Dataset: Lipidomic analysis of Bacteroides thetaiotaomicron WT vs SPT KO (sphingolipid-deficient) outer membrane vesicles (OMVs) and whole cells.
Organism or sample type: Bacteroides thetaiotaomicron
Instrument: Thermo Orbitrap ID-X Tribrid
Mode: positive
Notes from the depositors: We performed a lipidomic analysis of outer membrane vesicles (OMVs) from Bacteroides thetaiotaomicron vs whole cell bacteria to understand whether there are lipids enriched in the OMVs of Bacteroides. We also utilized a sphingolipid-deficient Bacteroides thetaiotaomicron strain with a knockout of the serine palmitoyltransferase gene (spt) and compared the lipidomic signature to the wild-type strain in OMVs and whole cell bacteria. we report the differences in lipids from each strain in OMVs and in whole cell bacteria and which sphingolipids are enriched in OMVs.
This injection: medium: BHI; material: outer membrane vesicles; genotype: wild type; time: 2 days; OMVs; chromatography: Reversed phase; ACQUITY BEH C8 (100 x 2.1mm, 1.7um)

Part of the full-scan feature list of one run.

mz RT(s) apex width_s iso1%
254.910 717 4.8e4 40 -
558.869 717 4.8e4 32 -
232.928 717 8.5e4 3 -
522.839 718 2.1e5 180 -
647.574 718 7.7e4 3 38
1232.937 718 5.7e4 10 -
554.855 718 5.2e4 45 -
843.742 718 2.5e5 5 56
1215.910 718 6.7e4 12 -
838.786 719 2.0e5 5 71
886.713 719 5.5e4 47 -
893.757 719 7.0e4 6 -
897.732 720 6.0e4 5 -
918.729 720 5.7e4 19 -
587.818 720 5.4e4 7 -
888.802 720 6.1e4 7 -
1216.913 720 5.5e4 14 -
894.762 721 5.8e4 7 -
1244.973 722 6.7e4 17 -
232.928 722 9.5e4 5 -
762.775 722 5.5e4 9 -
641.964 722 4.8e4 6 -
673.590 723 1.9e5 3 56
1176.358 723 5.0e4 2 -
369.352 723 9.1e4 4 -
920.710 723 5.4e4 5 -
434.882 724 8.2e4 293 -
918.728 724 5.7e4 4 -
810.785 724 4.9e4 8 -
864.802 724 1.3e5 6 72
680.828 724 5.7e4 52 -
869.757 725 1.9e5 6 64
875.668 726 3.0e5 3 71
232.928 726 9.6e4 2 -
924.748 726 6.0e4 3 -
576.815 726 5.1e4 12 -
714.825 726 5.1e4 9 -
870.714 726 1.6e5 3 67
699.790 727 4.8e4 3 -
703.787 727 5.4e4 9 -
220.945 728 4.9e4 77 -
232.928 728 8.7e4 2 -
876.741 728 4.8e4 3 -
857.757 729 2.7e5 4 67
731.758 729 5.0e4 10 -
852.802 729 2.5e5 4 58
669.787 730 5.9e4 42 -
232.928 731 9.2e4 2 -
895.773 731 8.5e4 6 -
890.817 731 7.7e4 7 54
771.774 731 5.4e4 18 -
403.854 731 6.8e4 43 -
745.775 731 5.1e4 11 -
832.742 731 5.4e4 3 -
906.696 731 5.2e4 35 -
824.743 732 7.2e4 18 -
896.776 732 6.1e4 7 -
838.760 732 5.4e4 9 -
644.803 732 5.4e4 12 -
876.741 732 5.0e4 11 -
232.928 733 1.0e5 4 -
566.809 733 5.5e4 6 -
336.886 733 4.8e4 9 -
883.773 734 1.8e5 5 68
751.769 734 5.5e4 8 -
615.815 734 5.4e4 19 -
878.817 735 1.6e5 5 65
699.791 735 6.0e4 19 -
587.549 735 5.1e4 51 -
202.934 736 1.3e5 160 -
1229.926 736 9.0e4 13 -
550.870 736 7.9e4 152 -
1246.952 736 7.7e4 14 88
717.776 736 5.3e4 5 -
601.799 737 5.9e4 43 -
648.972 738 6.4e4 15 -
1259.991 738 6.0e4 17 -
565.828 738 5.6e4 35 -
832.742 738 5.1e4 8 -
481.854 738 5.1e4 34 -
327.078 738 4.9e4 13 -
702.784 738 6.7e4 25 -
871.773 739 7.3e4 7 -
866.818 739 7.0e4 5 71
1230.929 739 6.1e4 14 -
918.729 739 5.4e4 14 -
232.928 739 9.6e4 6 -
886.713 739 6.0e4 13 -
708.802 739 5.2e4 12 -
909.788 739 1.8e5 5 58
904.833 739 1.3e5 5 71
878.723 739 5.3e4 3 -
566.823 740 5.4e4 21 -
613.817 740 5.3e4 7 -
381.298 740 7.7e4 24 -
696.782 741 6.0e4 31 -
644.802 741 5.5e4 2 -
1258.988 741 6.3e4 12 -
750.738 741 5.2e4 89 -
708.750 742 5.4e4 28 -
